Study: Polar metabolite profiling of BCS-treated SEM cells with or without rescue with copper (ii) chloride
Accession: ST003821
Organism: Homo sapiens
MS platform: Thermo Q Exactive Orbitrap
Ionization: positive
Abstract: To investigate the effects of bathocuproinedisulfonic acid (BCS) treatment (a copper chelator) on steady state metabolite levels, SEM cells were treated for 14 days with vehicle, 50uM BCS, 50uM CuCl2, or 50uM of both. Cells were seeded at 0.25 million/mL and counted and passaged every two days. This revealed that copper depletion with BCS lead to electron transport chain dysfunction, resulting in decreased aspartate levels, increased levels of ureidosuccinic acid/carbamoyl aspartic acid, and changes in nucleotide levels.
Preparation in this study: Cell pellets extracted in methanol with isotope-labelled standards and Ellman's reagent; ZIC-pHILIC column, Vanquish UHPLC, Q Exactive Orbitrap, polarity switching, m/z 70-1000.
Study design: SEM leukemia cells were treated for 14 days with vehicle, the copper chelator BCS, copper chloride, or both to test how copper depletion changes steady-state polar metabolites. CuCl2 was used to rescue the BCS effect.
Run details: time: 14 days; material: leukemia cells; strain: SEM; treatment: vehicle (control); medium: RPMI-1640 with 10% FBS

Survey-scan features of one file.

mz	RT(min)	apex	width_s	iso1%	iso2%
259.092	8.28	2.1e5	22	-	-
111.044	8.28	2.0e5	6	-	-
660.059	8.28	2.0e5	10	-	-
658.062	8.28	2.0e5	12	-	-
176.055	8.28	2.0e5	12	-	-
184.006	8.28	2.0e5	10	-	-
180.087	8.28	2.0e5	16	-	-
350.107	8.28	2.0e5	18	-	-
382.999	8.28	2.0e5	6	-	-
342.101	8.28	1.9e5	10	-	-
514.054	8.28	1.9e5	6	-	-
472.128	8.28	1.8e5	13	-	-
127.050	8.28	1.8e5	24	-	-
229.957	8.28	1.8e5	6	-	-
375.089	8.28	1.7e5	9	-	-
251.988	8.28	1.7e5	15	-	-
607.057	8.28	1.7e5	10	-	-
112.087	8.28	1.4e5	36	-	-
170.045	8.28	1.3e5	24	-	-
158.165	8.28	1.0e5	30	-	-
280.102	8.30	7.7e5	10	-	-
200.055	8.30	7.6e5	9	-	-
342.043	8.30	7.4e5	12	-	-
227.055	8.30	7.1e5	9	-	-
501.053	8.30	7.1e5	12	-	-
177.043	8.30	6.9e5	12	-	-
245.065	8.30	6.7e5	9	-	-
155.034	8.30	6.6e5	9	-	-
707.070	8.30	6.5e5	12	-	-
305.001	8.30	6.4e5	10	-	-
236.014	8.30	6.3e5	19	-	-
179.040	8.30	6.3e5	12	-	-
391.052	8.30	6.3e5	12	-	-
393.049	8.30	6.2e5	12	-	-
156.029	8.30	5.6e5	9	-	-
166.071	8.30	5.5e5	22	-	-
215.066	8.30	5.4e5	12	-	-
197.044	8.30	5.4e5	9	-	-
257.048	8.30	5.3e5	6	-	-
442.058	8.30	5.1e5	12	-	-
173.044	8.30	5.0e5	9	-	-
315.174	8.30	4.8e5	9	31	-
340.985	8.30	4.8e5	7	-	-
185.044	8.30	4.8e5	10	-	-
288.055	8.30	4.7e5	7	-	-
360.967	8.30	4.7e5	7	-	-
146.045	8.30	4.7e5	10	-	-
261.060	8.30	4.6e5	10	-	-
294.082	8.30	4.4e5	13	-	-
287.043	8.30	4.4e5	10	-	-
191.066	8.30	4.4e5	16	-	-
210.061	8.30	4.2e5	19	-	-
146.165	8.30	4.2e5	27	-	-
335.015	8.30	4.1e5	18	-	-
312.092	8.30	4.1e5	7	-	-
721.050	8.30	4.0e5	10	-	-
233.066	8.30	4.0e5	12	-	-
353.098	8.30	3.9e5	7	-	-
147.076	8.30	3.8e5	19	-	-
351.009	8.30	3.8e5	12	-	-
231.049	8.30	3.8e5	12	-	-
140.034	8.30	3.7e5	9	-	-
167.034	8.30	3.5e5	22	-	-
283.078	8.30	3.5e5	9	-	-
283.049	8.30	3.5e5	12	-	-
260.076	8.30	3.4e5	13	-	-
450.046	8.30	3.4e5	13	-	-
259.043	8.30	3.4e5	10	-	-
185.027	8.30	3.4e5	6	-	-
263.076	8.30	3.2e5	9	-	-
395.045	8.30	3.1e5	10	-	-
157.049	8.30	2.9e5	9	-	-
315.069	8.30	2.8e5	16	-	-
358.054	8.30	2.8e5	9	-	-
384.148	8.30	2.8e5	9	-	-
322.007	8.30	2.7e5	9	-	-
495.062	8.30	2.7e5	10	-	-
285.071	8.30	2.6e5	10	-	-
79.229	8.30	2.6e5	10	-	-
322.076	8.30	2.6e5	19	-	-
221.065	8.30	2.6e5	9	-	-
193.047	8.30	2.5e5	19	-	-
293.010	8.30	2.5e5	12	-	-
179.034	8.30	2.4e5	9	-	-
308.097	8.30	2.3e5	9	-	-
554.053	8.30	2.3e5	10	-	-
192.065	8.30	2.3e5	13	-	-
287.075	8.30	2.3e5	9	-	-
162.040	8.30	2.3e5	9	-	-
79.007	8.30	2.2e5	10	-	-
181.037	8.30	2.2e5	10	-	-
127.039	8.30	2.1e5	9	-	-
206.066	8.30	2.1e5	38	-	-
355.063	8.30	2.1e5	10	-	-
406.130	8.30	2.0e5	10	-	-
79.450	8.30	2.0e5	10	-	-
139.039	8.30	2.0e5	13	-	-
367.003	8.30	2.0e5	9	-	-
117.070	8.30	1.9e5	12	-	-
269.076	8.30	1.9e5	12	-	-
300.994	8.30	1.9e5	13	-	-
254.085	8.30	1.9e5	13	-	-
266.087	8.30	1.8e5	19	-	-
338.341	8.30	1.8e5	10	-	-
553.059	8.30	1.8e5	7	-	-
276.195	8.30	1.7e5	13	-	-
154.086	8.30	1.7e5	18	-	-
344.040	8.30	1.6e5	12	-	-
331.064	8.30	1.5e5	7	-	-
502.243	8.30	1.5e5	24	-	-
234.061	8.30	1.4e5	7	-	-
265.103	8.30	1.4e5	15	-	-
232.043	8.30	1.4e5	9	-	-
250.988	8.30	1.3e5	10	-	-
121.028	8.30	1.3e5	15	-	-
112.039	8.30	1.3e5	22	-	-
301.053	8.30	1.3e5	12	-	-
237.108	8.30	1.2e5	15	-	-
664.454	8.30	1.2e5	33	-	-
397.043	8.30	1.1e5	9	-	-
603.066	8.30	1.1e5	7	-	-
334.112	8.30	1.0e5	31	-	-
202.071	8.33	7.5e5	13	-	-
212.055	8.33	7.4e5	12	-	-
278.086	8.33	6.2e5	10	-	-
182.027	8.33	5.7e5	25	-	-
263.087	8.33	5.5e5	16	-	-
208.081	8.33	5.1e5	16	-	-
262.092	8.33	4.9e5	19	-	-
292.102	8.33	4.4e5	12	-	-
209.044	8.33	4.4e5	7	-	-
143.034	8.33	4.3e5	9	-	-
293.097	8.33	3.6e5	16	-	-
359.012	8.33	3.5e5	7	-	-
212.106	8.33	3.5e5	16	-	-
238.092	8.33	3.2e5	33	-	-
181.061	8.33	3.2e5	12	-	-
246.061	8.33	3.1e5	9	-	-
275.076	8.33	2.9e5	10	-	-
144.065	8.33	2.7e5	12	-	-
258.058	8.33	2.7e5	16	-	-
286.103	8.33	2.6e5	12	-	-
243.048	8.33	2.6e5	18	-	-
293.039	8.33	2.4e5	15	-	-
138.055	8.33	2.3e5	12	-	-
147.040	8.33	2.3e5	6	-	-
242.066	8.33	2.1e5	21	-	-
434.933	8.33	2.1e5	6	-	-
216.086	8.33	2.1e5	16	-	-
219.057	8.33	2.1e5	22	-	-
161.056	8.33	1.9e5	12	-	-
154.050	8.33	1.9e5	22	-	-
268.102	8.33	1.9e5	12	-	-
188.092	8.33	1.8e5	9	-	-
85.028	8.33	1.7e5	18	-	-
175.071	8.33	1.7e5	24	-	-
413.125	8.33	1.6e5	6	-	-
227.066	8.33	1.5e5	28	-	-
272.075	8.33	1.4e5	21	-	-
290.086	8.33	1.4e5	22	-	-
449.037	8.33	1.4e5	10	-	-
311.179	8.33	1.3e5	10	-	-
187.060	8.33	1.3e5	16	-	-
297.058	8.33	1.3e5	9	-	-
241.082	8.33	1.3e5	25	-	-
230.113	8.33	1.3e5	24	-	-
388.064	8.33	1.2e5	18	-	-
182.045	8.33	1.2e5	6	-	-
505.047	8.33	9.5e4	10	-	-
189.087	8.35	6.1e5	16	-	-
319.041	8.35	4.6e5	9	-	-
142.050	8.35	3.3e5	33	-	-
118.050	8.35	3.2e5	12	-	-
100.039	8.35	2.2e5	13	-	-
264.071	8.35	2.1e5	21	-	-
134.081	8.35	2.1e5	12	-	-
273.058	8.35	2.0e5	28	-	-
124.039	8.35	1.9e5	21	-	-
305.097	8.35	1.7e5	24	-	-
258.110	8.38	5.8e5	12	-	-
117.113	8.38	4.1e5	16	-	-
810.128	8.38	4.0e5	13	-	-
250.051	8.38	2.8e5	28	-	-
153.090	8.38	2.6e5	21	-	-
341.057	8.40	1.0e5	9	-	-
142.123	8.40	9.1e4	15	-	-
174.088	8.43	7.9e4	8	-	-
236.113	8.43	7.1e4	11	-	-
441.269	8.43	6.6e4	15	-	-
158.118	8.43	6.3e4	12	-	-
277.102	8.45	7.1e5	28	13	-
162.076	8.45	6.6e5	21	-	-
552.038	8.45	1.8e5	18	-	-
322.105	8.45	1.7e5	9	-	-
291.068	8.45	1.1e5	16	-	-
130.123	8.45	7.7e4	11	-	-
302.097	8.48	5.0e5	22	-	-
123.989	8.48	2.3e5	18	-	-
134.045	8.48	1.7e5	21	-	-
236.150	8.48	1.0e5	18	-	-
